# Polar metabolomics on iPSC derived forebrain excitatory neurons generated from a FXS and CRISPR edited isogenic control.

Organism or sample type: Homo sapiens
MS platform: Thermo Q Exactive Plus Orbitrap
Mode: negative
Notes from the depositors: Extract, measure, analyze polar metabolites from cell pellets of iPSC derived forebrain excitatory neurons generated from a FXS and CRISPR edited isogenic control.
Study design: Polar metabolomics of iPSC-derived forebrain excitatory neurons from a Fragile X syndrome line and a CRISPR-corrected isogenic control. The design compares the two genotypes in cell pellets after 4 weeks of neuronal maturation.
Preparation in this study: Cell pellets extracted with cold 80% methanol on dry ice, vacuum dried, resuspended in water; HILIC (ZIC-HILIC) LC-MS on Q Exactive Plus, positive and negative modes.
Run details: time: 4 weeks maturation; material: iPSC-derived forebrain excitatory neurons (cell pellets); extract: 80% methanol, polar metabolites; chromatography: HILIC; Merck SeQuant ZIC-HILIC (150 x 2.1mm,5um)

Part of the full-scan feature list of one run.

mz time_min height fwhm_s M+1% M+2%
151.037 10.44 7.8e4 10 - -
130.032 10.44 6.4e4 13 - -
226.035 10.44 5.2e4 12 - -
135.970 10.44 4.7e4 92 - -
115.050 10.44 3.4e4 12 - -
325.066 10.44 8.1e4 10 11 -
618.997 10.44 3.6e4 10 - -
643.291 10.44 3.6e4 13 - -
146.045 10.46 2.3e5 15 - -
423.043 10.46 1.1e5 10 - -
521.021 10.46 7.4e4 10 15 -
94.040 10.46 5.2e4 9 - -
615.260 10.46 5.1e4 15 43 -
149.035 10.46 5.0e4 19 - -
96.976 10.46 4.3e4 7 - -
72.008 10.46 4.0e4 35 - -
189.041 10.46 3.7e4 7 - -
115.014 10.46 3.4e4 10 - -
316.044 10.46 3.3e4 18 - -
125.023 10.46 3.3e4 7 - -
461.028 10.46 5.9e4 13 - -
489.077 10.48 1.6e5 12 18 -
443.017 10.48 9.7e4 12 18 16
229.084 10.48 5.7e4 10 - -
629.276 10.48 5.0e4 15 34 -
74.992 10.51 8.0e4 10 - -
151.075 10.51 4.2e4 41 - -
94.037 10.51 4.0e4 41 - -
232.979 10.51 5.3e4 10 - -
421.066 10.53 7.9e4 15 - -
454.839 10.53 3.8e4 44 - -
178.939 10.53 3.6e4 9 - -
209.030 10.56 1.6e5 15 - -
440.133 10.56 7.0e4 12 28 -
103.998 10.56 4.6e4 88 - -
282.963 10.56 4.4e4 15 - -
219.562 10.56 4.4e4 10 - -
138.970 10.56 3.8e4 10 - -
149.008 10.58 1.1e5 12 - -
532.844 10.58 5.5e4 50 - -
118.997 10.58 3.7e4 9 - -
190.061 10.58 3.3e4 9 - -
271.057 10.61 2.1e5 10 12 -
199.969 10.61 3.7e4 10 - -
103.039 10.61 3.6e4 20 - -
90.932 10.61 3.5e4 19 - -
434.865 10.63 1.1e5 45 - -
387.045 10.63 5.2e4 7 - -
255.913 10.63 3.7e4 6 - -
236.903 10.66 2.2e5 57 - -
96.972 10.66 5.9e4 7 - -
218.068 10.66 5.6e4 15 - -
314.881 10.66 5.4e4 23 - -
428.847 10.66 5.3e4 71 - -
394.846 10.66 4.3e4 15 - -
141.030 10.66 3.7e4 10 - -
207.088 10.66 3.6e4 10 - -
336.888 10.68 1.2e5 43 - -
177.041 10.68 5.6e4 54 - -
115.014 10.68 4.7e4 10 - -
141.066 10.68 4.3e4 13 - -
356.862 10.68 4.0e4 40 - -
78.955 10.68 3.9e4 16 - -
119.035 10.68 3.3e4 18 - -
330.871 10.70 4.0e4 50 - -
197.083 10.73 5.2e4 7 - -
338.067 10.73 5.0e4 12 - -
192.077 10.73 4.5e4 12 - -
165.018 10.73 4.1e4 9 - -
150.970 10.73 3.8e4 10 - -
215.057 10.73 3.7e4 6 - -
137.054 10.73 3.3e4 13 - -
238.910 10.75 4.6e4 26 - -
205.035 10.75 3.5e4 9 - -
322.078 10.78 2.4e5 12 13 2
456.847 10.78 3.6e4 34 - -
510.990 10.80 1.8e5 10 15 4
236.980 10.80 7.5e4 16 - -
434.852 10.80 4.4e4 41 - -
412.935 10.80 3.6e4 12 - -
440.984 10.80 3.2e4 13 - -
352.968 10.83 1.7e5 13 8 -
220.084 10.83 4.9e4 6 - -
227.105 10.83 4.8e4 9 - -
149.082 10.83 4.4e4 16 - -
72.992 10.83 3.8e4 18 - -
318.877 10.83 3.8e4 34 - -
189.077 10.85 2.8e5 37 - -
202.073 10.85 2.5e5 26 - -
146.035 10.85 2.5e5 25 - -
160.051 10.85 2.5e5 25 - -
144.056 10.85 2.4e5 40 - -
198.078 10.85 2.4e5 44 9 -
173.046 10.85 2.3e5 42 - -
99.019 10.85 2.3e5 48 - -
119.024 10.85 2.3e5 37 - -
146.071 10.85 2.3e5 35 - -
137.035 10.85 2.3e5 23 - -
173.082 10.85 2.2e5 26 - -
125.034 10.85 2.2e5 25 - -
138.066 10.85 2.2e5 13 - -
190.073 10.85 2.0e5 23 - -
116.024 10.85 2.0e5 34 - -
216.089 10.85 2.0e5 40 - -
184.062 10.85 1.9e5 42 - -
120.019 10.85 1.9e5 13 - -
117.020 10.85 1.8e5 7 - -
158.046 10.85 1.8e5 26 - -
213.089 10.85 1.7e5 44 - -
210.078 10.85 1.7e5 25 - -
94.003 10.85 1.6e5 13 - -
150.030 10.85 1.6e5 22 - -
228.089 10.85 1.5e5 23 - -
123.019 10.85 1.5e5 23 - -
164.046 10.85 1.5e5 25 - -
174.066 10.85 1.4e5 23 - -
134.071 10.85 1.4e5 28 - -
183.067 10.85 1.4e5 35 - -
161.082 10.85 1.4e5 23 - -
135.030 10.85 1.4e5 15 - -
188.057 10.85 1.4e5 28 - -
147.030 10.85 1.4e5 29 - -
119.060 10.85 1.3e5 41 - -
135.055 10.85 1.3e5 64 - -
108.055 10.85 1.3e5 35 - -
152.046 10.85 1.3e5 16 - -
174.078 10.85 1.3e5 28 - -
159.030 10.85 1.3e5 9 - -
203.093 10.85 1.2e5 25 - -
151.050 10.85 1.2e5 32 - -
212.094 10.85 1.2e5 34 - -
166.061 10.85 1.2e5 28 - -
160.062 10.85 1.2e5 25 - -
162.078 10.85 1.2e5 23 - -
191.057 10.85 1.2e5 26 - -
155.035 10.85 1.1e5 29 - -
196.062 10.85 1.1e5 28 - -
178.061 10.85 1.1e5 23 - -
200.057 10.85 1.1e5 35 - -
139.050 10.85 1.1e5 34 - -
96.055 10.85 1.1e5 35 - -
211.073 10.85 1.1e5 31 - -
332.969 10.85 1.1e5 16 - -
138.030 10.85 1.1e5 25 - -
164.082 10.85 1.1e5 23 - -
165.077 10.85 1.1e5 23 - -
111.055 10.85 1.1e5 37 - -
193.072 10.85 1.1e5 32 - -
135.067 10.85 1.1e5 23 - -
158.071 10.85 1.0e5 25 - -
199.073 10.85 1.0e5 23 - -
158.035 10.85 1.0e5 26 - -
148.062 10.85 9.6e4 10 - -
169.051 10.85 9.6e4 34 - -
137.046 10.85 9.6e4 13 - -
104.024 10.85 9.5e4 12 - -
151.061 10.85 9.5e4 22 - -
135.019 10.85 9.4e4 25 - -
140.045 10.85 9.3e4 23 - -
191.093 10.85 9.3e4 25 - -
142.040 10.85 9.0e4 34 - -
76.003 10.85 8.7e4 12 - -
176.082 10.85 8.2e4 26 - -
149.035 10.85 8.1e4 23 - -
98.035 10.85 8.0e4 23 - -
176.057 10.85 7.9e4 26 - -
229.084 10.85 7.8e4 28 - -
79.029 10.85 7.6e4 15 - -
123.030 10.85 7.6e4 22 - -
217.073 10.85 7.5e4 18 - -
153.030 10.85 7.5e4 13 - -
170.046 10.85 7.3e4 42 - -
188.093 10.85 7.0e4 23 - -
84.019 10.85 6.8e4 12 - -
127.050 10.85 6.8e4 23 - -
162.030 10.85 6.6e4 26 - -
94.040 10.85 6.3e4 15 - -
215.093 10.85 6.2e4 18 - -
119.035 10.85 6.1e4 9 - -
187.073 10.85 5.8e4 26 - -
212.057 10.85 5.6e4 23 - -
108.032 10.85 5.6e4 41 - -
180.077 10.85 5.5e4 42 - -
201.089 10.85 5.2e4 34 - -
254.977 10.85 5.2e4 15 - -
219.088 10.85 5.2e4 13 - -
100.003 10.85 5.0e4 20 - -
144.019 10.85 5.0e4 18 - -
126.030 10.85 4.9e4 26 - -
168.041 10.85 4.9e4 9 - -
72.008 10.85 4.7e4 9 - -
217.084 10.85 4.6e4 13 - -
115.050 10.85 4.2e4 23 - -
126.019 10.85 4.2e4 23 - -
141.029 10.85 4.1e4 7 - -
238.109 10.85 4.1e4 7 - -
207.088 10.85 4.1e4 10 - -
231.089 10.85 4.0e4 18 - -
164.057 10.85 4.0e4 29 - -
259.095 10.85 4.0e4 9 - -
